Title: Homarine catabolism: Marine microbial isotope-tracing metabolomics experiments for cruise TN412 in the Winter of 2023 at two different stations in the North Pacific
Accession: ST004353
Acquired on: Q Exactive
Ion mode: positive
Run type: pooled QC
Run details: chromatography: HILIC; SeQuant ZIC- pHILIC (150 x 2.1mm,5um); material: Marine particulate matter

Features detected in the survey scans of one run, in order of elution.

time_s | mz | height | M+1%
362 | 549.885 | 2.9e4 | -
362 | 573.988 | 2.7e4 | -
362 | 196.083 | 1.8e5 | -
362 | 319.055 | 7.4e4 | -
362 | 383.886 | 6.2e4 | -
362 | 148.994 | 4.5e4 | -
362 | 98.985 | 3.5e4 | -
362 | 366.373 | 2.4e4 | -
363 | 362.900 | 1.1e5 | -
363 | 404.032 | 7.3e4 | -
363 | 532.855 | 5.7e4 | -
363 | 227.191 | 2.7e4 | -
364 | 75.056 | 1.2e5 | -
364 | 96.081 | 9.8e4 | -
364 | 232.937 | 7.0e4 | -
364 | 112.200 | 4.3e4 | -
364 | 402.892 | 3.1e4 | -
365 | 244.264 | 3.6e4 | -
365 | 384.403 | 3.0e4 | -
365 | 125.090 | 2.7e4 | -
366 | 228.196 | 1.0e5 | -
366 | 220.133 | 7.9e4 | -
366 | 338.901 | 4.5e4 | -
366 | 176.035 | 3.8e4 | -
366 | 257.150 | 3.3e4 | -
366 | 156.102 | 2.9e4 | -
366 | 415.212 | 2.5e4 | -
367 | 266.007 | 3.2e4 | -
368 | 90.092 | 1.2e5 | -
370 | 316.188 | 7.2e4 | -
370 | 279.159 | 3.8e4 | -
370 | 360.324 | 3.0e4 | -
371 | 405.200 | 6.4e4 | -
371 | 319.896 | 6.2e4 | -
371 | 223.097 | 3.8e4 | -
372 | 106.053 | 3.1e4 | -
372 | 227.190 | 2.8e4 | -
373 | 428.276 | 3.4e4 | -
373 | 108.081 | 3.3e4 | -
373 | 118.123 | 2.4e4 | -
373 | 161.096 | 7.7e4 | -
373 | 340.348 | 3.0e4 | -
373 | 99.092 | 2.6e4 | -
374 | 241.155 | 1.5e5 | -
374 | 91.030 | 8.1e4 | -
374 | 87.056 | 3.9e4 | -
374 | 152.047 | 3.2e4 | -
375 | 88.051 | 2.8e4 | -
376 | 84.064 | 9.8e4 | -
376 | 116.071 | 4.3e4 | -
376 | 146.535 | 4.0e4 | -
377 | 204.129 | 1.6e5 | -
377 | 89.108 | 7.8e4 | -
377 | 145.618 | 4.5e4 | -
377 | 129.957 | 3.5e4 | -
377 | 140.062 | 3.3e4 | -
378 | 135.121 | 5.3e4 | -
378 | 82.053 | 5.2e4 | -
379 | 203.125 | 4.9e4 | -
379 | 142.069 | 4.8e4 | -
380 | 383.218 | 6.7e4 | -
380 | 166.098 | 5.6e4 | -
380 | 105.045 | 5.4e4 | -
380 | 122.097 | 3.8e4 | -
380 | 259.148 | 3.2e4 | -
381 | 139.052 | 1.2e5 | -
381 | 141.059 | 9.0e4 | -
381 | 147.076 | 6.8e4 | -
381 | 102.059 | 5.8e4 | -
381 | 91.042 | 4.0e4 | -
382 | 143.072 | 1.9e5 | -
382 | 100.079 | 9.0e4 | -
383 | 168.058 | 8.6e4 | -
383 | 193.134 | 6.1e4 | -
383 | 106.066 | 5.2e4 | -
383 | 112.024 | 4.1e4 | -
383 | 111.067 | 3.6e4 | -
383 | 125.074 | 7.1e4 | -
383 | 84.048 | 6.1e4 | -
383 | 492.324 | 3.2e4 | -
384 | 80.050 | 1.2e5 | -
384 | 261.121 | 8.0e4 | -
384 | 343.296 | 6.2e4 | -
384 | 88.051 | 3.9e4 | -
384 | 69.045 | 3.2e4 | -
384 | 108.081 | 3.0e4 | -
385 | 94.066 | 1.4e5 | -
385 | 315.301 | 4.6e4 | -
385 | 92.058 | 2.7e4 | -
385 | 109.076 | 2.6e4 | -
386 | 87.092 | 1.4e5 | -
386 | 112.087 | 8.9e4 | -
386 | 111.092 | 7.2e4 | -
386 | 110.072 | 4.1e4 | -
386 | 228.123 | 3.6e4 | -
387 | 240.142 | 1.1e5 | -
387 | 146.117 | 4.5e4 | -
388 | 256.166 | 6.4e4 | -
388 | 338.057 | 4.0e4 | -
389 | 91.055 | 2.4e5 | -
389 | 158.118 | 7.1e4 | -
390 | 168.088 | 9.3e4 | -
390 | 164.136 | 3.6e4 | -
390 | 65.027 | 2.4e4 | -
391 | 112.421 | 5.1e4 | -
391 | 244.191 | 2.8e4 | -
393 | 492.324 | 4.5e4 | -
394 | 154.086 | 3.2e4 | -
394 | 199.181 | 2.6e4 | -
395 | 248.170 | 9.1e4 | -
395 | 318.028 | 2.6e4 | -
395 | 432.238 | 3.0e4 | -
396 | 73.065 | 7.5e4 | -
396 | 311.020 | 6.9e4 | -
396 | 336.326 | 5.9e4 | -
396 | 244.264 | 2.6e4 | -
397 | 189.073 | 8.7e4 | -
397 | 82.053 | 4.6e4 | -
397 | 195.088 | 3.8e4 | -
397 | 171.138 | 2.6e4 | -
398 | 124.039 | 3.5e4 | -
398 | 186.222 | 2.9e4 | -
399 | 130.159 | 2.2e5 | -
399 | 360.324 | 3.0e4 | -
399 | 170.129 | 3.0e4 | -
399 | 112.201 | 2.4e4 | -
401 | 385.147 | 2.4e4 | -
402 | 137.046 | 7.2e4 | -
403 | 354.994 | 2.9e4 | -
403 | 150.027 | 2.9e4 | -
403 | 462.916 | 2.3e4 | -
404 | 380.192 | 5.3e4 | -
404 | 106.053 | 3.3e4 | -
406 | 125.071 | 1.4e5 | -
406 | 108.081 | 3.1e4 | -
406 | 125.090 | 3.1e4 | -
406 | 244.191 | 3.0e4 | -
406 | 257.150 | 2.5e4 | -
406 | 230.140 | 2.4e4 | -
406 | 245.150 | 2.3e4 | -
407 | 94.066 | 6.6e4 | -
408 | 340.882 | 2.4e5 | -
408 | 126.103 | 2.1e5 | -
408 | 117.103 | 2.0e5 | -
408 | 85.077 | 1.9e5 | -
408 | 103.087 | 1.8e5 | -
408 | 117.066 | 1.4e5 | -
408 | 127.087 | 1.2e5 | -
408 | 109.076 | 1.2e5 | -
408 | 112.087 | 1.1e5 | -
408 | 380.875 | 1.0e5 | -
408 | 113.071 | 1.0e5 | -
408 | 140.082 | 9.5e4 | -
408 | 69.045 | 8.6e4 | -
408 | 115.087 | 8.3e4 | -
408 | 114.066 | 7.9e4 | -
408 | 402.882 | 7.7e4 | -
408 | 73.077 | 6.9e4 | -
408 | 526.883 | 6.8e4 | -
408 | 292.876 | 6.7e4 | -
408 | 446.846 | 6.2e4 | -
408 | 126.066 | 5.7e4 | -
408 | 168.069 | 5.6e4 | -
408 | 105.045 | 5.6e4 | -
408 | 141.113 | 5.5e4 | -
408 | 424.864 | 5.2e4 | -
408 | 99.092 | 5.2e4 | -
408 | 128.082 | 5.1e4 | -
408 | 632.847 | 4.9e4 | -
408 | 122.071 | 4.8e4 | -
408 | 138.066 | 4.7e4 | -
408 | 208.939 | 4.7e4 | -
408 | 112.051 | 4.6e4 | -
408 | 464.883 | 4.6e4 | -
408 | 80.948 | 4.5e4 | -
408 | 143.082 | 4.4e4 | -
408 | 174.113 | 3.6e4 | -
408 | 141.102 | 3.3e4 | -
408 | 186.124 | 2.4e4 | -
408 | 128.071 | 2.4e4 | -
408 | 104.037 | 2.3e4 | -
408 | 113.109 | 1.6e5 | -
408 | 112.421 | 4.4e4 | -
408 | 114.128 | 3.3e4 | -
408 | 102.055 | 2.3e4 | -
409 | 200.049 | 3.3e4 | -
409 | 107.071 | 3.1e4 | -
409 | 65.027 | 2.4e4 | -
410 | 103.055 | 4.4e4 | -
410 | 200.034 | 3.7e4 | -
411 | 142.123 | 3.1e4 | -
411 | 144.066 | 2.8e4 | -
411 | 190.050 | 2.4e4 | -
411 | 114.113 | 2.3e4 | -
412 | 101.071 | 1.8e5 | -
412 | 296.918 | 1.6e5 | -
412 | 111.092 | 1.6e5 | -
412 | 318.900 | 1.4e5 | -
412 | 85.077 | 1.1e5 | -
412 | 380.901 | 9.0e4 | -
